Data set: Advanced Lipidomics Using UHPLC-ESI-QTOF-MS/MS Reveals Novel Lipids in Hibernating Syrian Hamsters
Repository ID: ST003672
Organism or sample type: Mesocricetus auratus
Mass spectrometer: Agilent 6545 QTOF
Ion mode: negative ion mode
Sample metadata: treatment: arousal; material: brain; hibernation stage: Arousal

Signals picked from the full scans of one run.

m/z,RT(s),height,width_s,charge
970.974,331,6.7e2,10,-
376.285,332,1.3e3,5,-
981.467,332,8.6e2,4,-
127.076,332,7.6e2,15,-
820.523,334,1.7e3,4,1
459.368,334,1.0e3,4,-
778.513,334,3.7e3,4,1
158.974,337,1.4e3,101,-
359.030,337,7.4e2,5,-
793.501,339,2.0e3,5,1
1006.008,339,1.4e3,168,1
734.913,340,1.9e3,4,2
167.975,340,1.5e3,35,-
775.914,340,8.5e2,5,2
304.046,340,8.9e2,17,-
574.972,340,6.8e2,35,-
170.832,342,1.3e3,40,-
192.972,344,6.9e2,7,-
439.378,344,2.4e3,49,-
1150.540,344,8.9e2,6,1
476.990,344,6.9e2,33,-
715.973,345,1.8e3,171,-
1098.047,345,1.8e3,6,2
468.408,345,7.1e2,7,-
1109.038,346,1.6e3,5,2
1150.040,346,8.4e2,5,1
170.969,346,7.5e2,17,-
169.983,350,8.1e2,15,-
1140.026,350,7.0e2,7,2
1129.034,350,1.8e3,5,2
1077.042,351,4.7e3,6,2
1088.033,351,3.3e3,5,2
440.381,351,8.7e2,16,-
1170.035,351,8.8e2,5,2
485.067,351,7.6e2,6,-
237.081,352,6.8e2,42,-
200.892,353,9.6e2,32,-
733.549,354,7.3e2,6,-
473.388,355,9.9e2,5,1
780.528,355,7.0e2,4,-
170.968,356,8.1e2,14,-
228.938,356,2.1e3,36,-
282.953,356,8.5e2,92,-
306.995,357,8.5e2,22,-
907.533,358,1.5e3,6,1
185.945,358,1.2e3,7,-
169.086,360,6.7e2,76,-
939.520,361,4.6e3,5,1
417.333,361,3.3e3,6,1
1021.522,361,2.9e3,5,1
172.830,361,1.2e3,31,-
1103.526,361,1.6e3,4,1
168.835,361,9.5e2,11,-
1185.528,361,7.6e2,5,1
793.502,362,4.2e3,5,1
439.320,362,1.1e3,17,-
265.007,362,1.0e3,105,-
411.383,362,8.1e2,31,-
875.503,362,7.9e2,4,1
566.478,363,1.4e3,5,1
719.485,364,1.0e3,12,-
1039.925,364,8.3e2,155,-
915.597,366,1.1e3,4,-
188.960,367,9.3e2,65,-
633.012,367,7.1e2,33,-
804.518,367,1.3e3,4,1
936.574,368,1.2e3,5,1
396.315,368,1.1e3,7,-
519.279,368,1.1e3,7,-
965.536,368,4.3e3,6,1
1047.538,368,2.9e3,5,1
449.339,368,9.1e2,5,-
1129.542,369,1.4e3,6,1
393.317,369,8.7e2,13,-
901.520,369,6.8e2,5,-
991.529,369,6.8e2,4,1
394.317,369,8.4e2,15,-
819.517,370,4.5e3,6,1
772.934,370,1.2e3,6,2
1648.851,370,8.2e2,6,-
1211.545,370,6.8e2,6,1
468.281,370,3.9e3,10,-
395.313,370,2.3e3,26,-
1566.848,370,1.6e3,5,1
828.478,370,1.1e3,12,-
482.298,370,1.0e3,11,-
1626.868,371,1.6e3,5,1
237.081,371,7.1e2,28,-
801.942,371,4.5e3,6,2
806.496,371,3.5e3,13,1
127.054,371,2.3e3,12,-
582.368,371,7.3e2,31,-
1649.853,371,7.1e2,6,1
882.527,372,2.8e3,12,-
771.930,372,2.5e3,7,2
904.509,372,1.1e3,11,-
947.429,372,7.2e2,6,-
745.501,373,2.7e3,6,1
851.504,373,1.2e3,5,1
933.507,374,9.5e2,5,-
213.185,374,7.0e2,44,-
862.558,376,9.5e2,7,1
859.533,376,8.7e2,7,1
149.009,376,4.7e3,5,-
855.497,376,9.2e2,12,1
1016.242,376,7.9e2,4,-
998.512,377,8.6e2,4,-
999.231,377,6.7e2,5,-
1017.239,377,1.9e3,5,1
936.496,377,9.9e2,14,-
916.509,378,1.7e3,5,1
242.057,378,6.7e2,6,-
699.478,378,8.9e2,27,1
854.494,379,1.8e3,13,-
952.500,379,1.5e3,5,2
169.984,379,8.4e2,13,-
963.491,379,7.5e2,7,2
485.068,379,7.4e2,7,-
780.517,379,7.2e2,5,1
481.425,380,8.6e2,38,-
877.519,381,8.7e2,7,1
912.574,381,2.5e3,5,1
904.541,382,2.1e3,6,1
783.500,382,1.2e3,12,-
994.576,382,6.9e2,5,1
468.281,382,2.8e3,10,-
986.542,382,8.5e2,6,1
396.316,383,6.7e2,11,-
1013.496,384,1.1e3,6,2
519.283,384,8.4e2,23,-
117.019,384,9.2e2,12,-
983.487,384,8.4e2,7,2
1024.488,384,7.0e2,8,2
1054.498,384,6.8e2,9,2
106.989,384,6.8e2,13,-
942.486,385,2.4e3,7,2
782.497,385,2.0e3,13,-
760.492,386,2.3e3,7,1
779.590,386,8.3e2,6,-
806.529,386,7.3e2,5,-
156.942,388,1.1e3,47,-
733.480,389,1.3e3,6,1
771.517,389,2.3e3,6,1
379.357,389,7.7e2,7,-
178.944,390,9.0e2,44,-
838.559,390,7.8e2,10,1
170.967,390,6.9e2,21,-
892.509,391,1.4e3,5,1
972.496,391,1.1e3,7,2
773.530,391,8.5e2,10,-
188.960,391,7.2e2,22,-
401.239,392,7.2e2,22,-
974.511,392,7.1e2,6,1
809.516,393,1.1e3,6,-
453.394,394,2.1e3,49,1
468.281,394,2.0e3,31,-
759.497,394,7.4e2,8,-
830.493,395,6.9e2,15,1
871.533,395,1.4e3,6,1
888.555,396,3.1e3,6,1
848.555,396,1.3e3,6,1
970.556,396,1.3e3,6,1
788.525,396,1.0e3,5,1
168.835,398,9.7e2,53,-
997.012,399,1.5e3,314,-
803.523,399,1.2e3,7,1
174.827,399,7.7e2,15,-
625.463,399,6.8e2,5,-
818.495,400,7.7e2,6,1
736.491,400,3.0e3,6,1
874.570,400,1.0e3,7,1
709.480,402,1.3e3,6,-
836.523,403,1.2e3,6,-
146.966,403,2.3e3,40,-
710.483,404,7.4e2,6,-
786.507,406,3.7e3,6,1
814.542,406,9.9e2,6,1
869.552,406,8.4e2,7,1
322.966,406,8.2e2,3,-
486.972,406,6.8e2,28,-
439.320,406,1.4e3,47,-
158.938,406,1.0e3,35,-
277.027,406,7.1e2,13,-
868.510,407,8.2e2,7,1
824.554,408,1.8e3,5,1
809.517,408,3.0e3,7,1
760.494,408,7.3e2,7,1
188.960,409,9.1e2,16,-
864.574,409,1.1e3,6,1
167.975,410,1.4e3,46,-
180.939,410,8.1e2,39,-
403.357,410,7.3e2,7,-
185.944,411,8.0e2,46,-
764.522,411,6.6e2,6,-
228.938,412,2.1e3,47,-
113.022,412,8.2e2,5,-
832.559,412,1.4e3,5,-
735.495,412,1.0e3,6,-
780.525,412,7.5e2,8,-
779.522,414,1.4e3,7,-
551.013,414,1.1e3,30,-
227.942,414,7.3e2,31,-
206.936,414,6.9e2,38,-
169.982,415,8.3e2,18,-
102.974,416,1.2e3,23,-
109.010,416,7.3e2,16,-
858.576,417,1.1e3,6,-
917.536,417,9.8e2,8,-
909.549,418,3.9e3,5,1
837.542,418,1.2e3,8,1
430.983,419,7.4e2,59,-
911.557,420,8.3e2,6,1
762.506,421,2.0e3,6,1
790.538,421,1.1e3,6,1
200.892,421,1.0e3,13,-
266.980,421,7.4e2,17,-
469.302,422,9.8e2,3,-
633.013,422,7.0e2,39,-
809.510,423,1.6e3,7,1
844.548,423,7.1e2,5,1
169.983,424,6.9e2,9,-
721.501,425,1.6e3,5,1
188.959,425,9.2e2,10,-
837.530,425,7.6e2,6,1
438.323,426,8.2e2,19,-
571.468,427,1.5e3,6,1
101.002,427,6.9e2,32,-
192.972,427,6.7e2,4,-
861.548,427,3.3e3,9,1
812.523,427,9.2e2,5,1
814.558,428,9.3e2,6,1
180.939,428,7.6e2,18,-
101.933,430,2.3e3,13,-
653.498,430,8.5e2,25,1
188.959,430,7.5e2,5,-
102.931,431,9.6e2,4,-
699.478,431,9.5e2,7,1
403.264,431,1.1e3,6,1
1007.589,431,8.5e2,7,1
253.216,431,8.1e2,5,-
926.589,431,7.3e2,8,-
843.584,432,2.6e3,7,1
369.300,432,1.1e3,52,-
497.359,432,3.2e3,4,1
496.362,432,1.7e3,3,-
925.586,433,1.4e3,8,-
1071.537,433,7.8e2,5,1
787.573,433,7.2e2,4,-
1049.554,433,4.6e3,6,1
993.536,433,1.1e3,7,1
1131.557,434,2.2e3,6,1
859.514,434,1.6e3,11,1
1213.561,434,1.4e3,5,1
468.413,434,8.1e2,35,-
408.283,434,1.3e3,56,-
717.009,434,1.3e3,6,-
582.394,434,7.3e2,9,-
593.019,435,2.9e3,58,-
829.520,435,2.1e3,7,1
492.970,435,1.4e3,5,-
393.373,435,9.9e2,9,-
337.235,435,9.1e2,9,-
598.474,435,8.7e2,4,-
841.001,435,8.1e2,6,-
635.006,435,7.6e2,6,-
535.338,435,7.4e2,9,-
656.975,435,7.3e2,6,-
821.534,435,4.5e3,6,1
387.025,435,4.2e3,198,-
293.175,435,3.8e3,54,-
469.026,435,3.3e3,37,1
533.360,435,1.7e3,6,1
675.021,435,1.6e3,5,-
911.523,435,1.3e3,7,1
471.001,435,1.2e3,5,-
489.376,435,1.1e3,6,-
574.973,435,9.7e2,6,-
561.350,435,8.4e2,5,-
485.270,435,8.1e2,5,-
388.998,435,8.0e2,7,-
559.353,435,7.9e2,9,-
507.354,436,4.5e3,8,1
511.016,436,3.4e3,7,1
119.924,436,2.6e3,8,-
292.202,436,1.9e3,8,-
765.548,436,1.8e3,5,1
799.012,436,1.1e3,6,-
846.547,436,9.5e2,9,-
553.004,436,9.0e2,5,-
410.966,436,8.7e2,6,-
698.964,436,7.0e2,4,-
560.354,436,6.9e2,7,-
453.352,436,3.2e3,5,1
319.231,436,2.9e3,8,1
820.555,436,2.3e3,6,-
265.147,436,1.6e3,13,-
124.966,436,1.5e3,8,-
818.533,436,1.4e3,6,1
172.998,436,1.4e3,6,-
452.355,436,8.9e2,6,-
383.174,436,7.8e2,9,-
297.152,437,2.8e3,11,1
810.528,437,1.2e3,7,1
309.172,437,1.2e3,11,-
743.502,437,7.5e2,7,-
594.022,437,6.7e2,6,-
151.995,437,4.2e3,9,-
764.543,437,3.7e3,7,-
123.968,437,2.1e3,7,-
419.301,437,1.6e3,7,-
521.367,437,1.5e3,12,1
1185.524,437,1.3e3,7,-
776.542,437,8.5e2,5,-
1267.526,437,8.5e2,6,-
803.561,437,8.3e2,5,-
294.179,437,7.9e2,29,-
489.317,437,7.7e2,4,-
1208.464,437,7.7e2,6,1
1309.514,437,7.3e2,5,-
826.583,437,7.1e2,4,-
495.363,437,6.8e2,10,-
120.924,437,6.7e2,5,-
523.330,438,1.8e3,9,1
421.297,438,1.4e3,20,1
1044.458,438,1.1e3,7,1
221.154,438,8.6e2,37,-
495.441,438,8.2e2,22,-
1226.508,438,8.2e2,7,1
1290.467,438,6.8e2,7,-
1102.518,438,3.7e3,7,1
278.187,438,2.0e3,10,-
740.567,438,1.5e3,6,1
499.357,438,1.5e3,9,-
306.218,438,1.4e3,8,-
915.471,438,6.8e2,10,-
1184.520,439,2.3e3,8,-
352.212,439,7.5e2,3,-
568.263,439,7.1e2,4,-
470.300,439,7.1e2,7,-
837.538,439,2.6e3,15,-
983.018,439,1.8e3,5,-
650.265,439,9.4e2,15,1
710.286,439,9.1e2,9,-
1308.511,439,8.0e2,7,-
879.494,439,7.5e2,9,-
775.611,439,6.8e2,18,-
511.349,440,3.9e3,211,1
911.562,440,1.3e3,6,1
923.525,440,7.8e2,12,-
1126.460,440,7.7e2,9,-
978.504,440,7.5e2,18,-
732.268,440,1.3e3,10,1
960.494,440,1.1e3,12,1
1266.523,440,1.1e3,7,-
896.501,440,1.0e3,9,1
954.489,440,1.0e3,12,1
892.486,440,1.0e3,10,1
460.329,441,2.0e3,18,-
964.508,441,1.8e3,11,1
1046.511,441,1.0e3,11,1
759.498,441,9.9e2,9,-
134.894,441,8.6e2,11,-
941.488,441,8.4e2,12,-
941.520,441,8.1e2,6,-
832.548,441,2.6e3,7,1
467.410,441,2.5e3,41,-
783.498,441,9.8e2,14,-
942.523,441,9.0e2,12,-
814.271,441,8.1e2,10,-
1002.469,441,6.7e2,11,1
919.505,442,8.6e2,9,-
914.467,442,8.0e2,15,-
792.289,442,7.7e2,15,-
922.523,442,1.6e3,10,-
878.492,442,1.2e3,12,-
782.494,443,2.2e3,13,-
221.048,443,9.7e2,8,-
620.504,443,1.9e3,8,1
151.004,443,9.9e2,5,-
758.576,443,8.6e2,6,1
648.481,444,3.5e3,7,1
801.467,444,8.6e2,7,-
906.458,444,6.9e2,8,-
534.488,445,3.5e3,7,1
1015.222,445,2.5e3,6,1
570.465,445,2.3e3,7,1
1110.582,445,1.9e3,7,1
150.009,445,1.2e3,6,-
411.277,445,9.5e2,15,-
840.529,445,8.7e2,7,1
1043.242,445,4.2e3,6,1
622.487,445,1.2e3,9,-
1192.586,445,1.0e3,7,1
891.575,445,9.3e2,5,-
1028.581,446,4.3e3,8,1
1042.241,446,4.0e3,6,-
987.456,446,7.8e2,7,-
905.453,446,9.9e2,9,-
972.575,446,8.0e2,8,-
1020.219,446,7.8e2,6,-
